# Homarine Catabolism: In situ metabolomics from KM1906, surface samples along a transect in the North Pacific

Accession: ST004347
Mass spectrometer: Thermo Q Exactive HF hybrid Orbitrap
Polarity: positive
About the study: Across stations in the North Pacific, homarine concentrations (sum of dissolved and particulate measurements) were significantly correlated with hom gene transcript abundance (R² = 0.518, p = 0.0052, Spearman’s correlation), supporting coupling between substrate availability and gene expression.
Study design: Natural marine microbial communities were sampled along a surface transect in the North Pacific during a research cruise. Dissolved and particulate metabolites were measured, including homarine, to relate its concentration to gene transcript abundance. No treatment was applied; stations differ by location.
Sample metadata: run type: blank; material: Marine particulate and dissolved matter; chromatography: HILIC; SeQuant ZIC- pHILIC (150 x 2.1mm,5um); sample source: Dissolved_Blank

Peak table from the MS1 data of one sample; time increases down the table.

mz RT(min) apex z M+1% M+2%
163.001 7.37 3.1e4 - - -
180.382 7.39 7.6e4 - - -
181.644 7.39 6.5e4 - - -
118.154 7.40 4.5e4 - - -
98.091 7.40 3.3e4 - - -
156.991 7.40 2.8e4 - - -
118.019 7.42 3.9e4 - - -
84.057 7.42 3.5e4 - - -
256.166 7.43 4.5e4 - - -
151.050 7.45 7.2e4 - - -
172.152 7.45 5.1e4 - - -
259.997 7.45 4.4e4 - - -
312.040 7.46 7.6e4 - - -
191.045 7.46 6.8e4 - - -
218.970 7.46 6.7e4 - - -
156.138 7.46 5.1e4 - - -
197.067 7.46 4.6e4 - - -
109.101 7.46 4.2e4 - - -
226.053 7.46 3.4e4 - - -
158.118 7.46 3.3e4 - - -
369.135 7.46 3.1e4 - - -
138.066 7.46 3.1e4 - - -
123.103 7.48 8.3e4 - - -
89.080 7.48 4.0e4 - - -
354.099 7.49 4.5e4 - - -
141.139 7.51 7.4e4 - - -
191.053 7.51 6.5e4 - - -
187.126 7.51 4.2e4 - - -
178.986 7.51 4.1e4 - - -
340.268 7.53 6.0e4 - - -
60.058 7.53 5.1e4 - - -
257.153 7.53 4.1e4 - - -
189.113 7.53 3.9e4 - - -
168.946 7.53 3.9e4 - - -
171.138 7.53 3.8e4 - - -
77.039 7.53 3.5e4 - - -
84.058 7.53 3.0e4 - - -
108.081 7.53 2.8e4 - - -
193.095 7.54 4.0e4 - - -
332.185 7.54 3.7e4 - - -
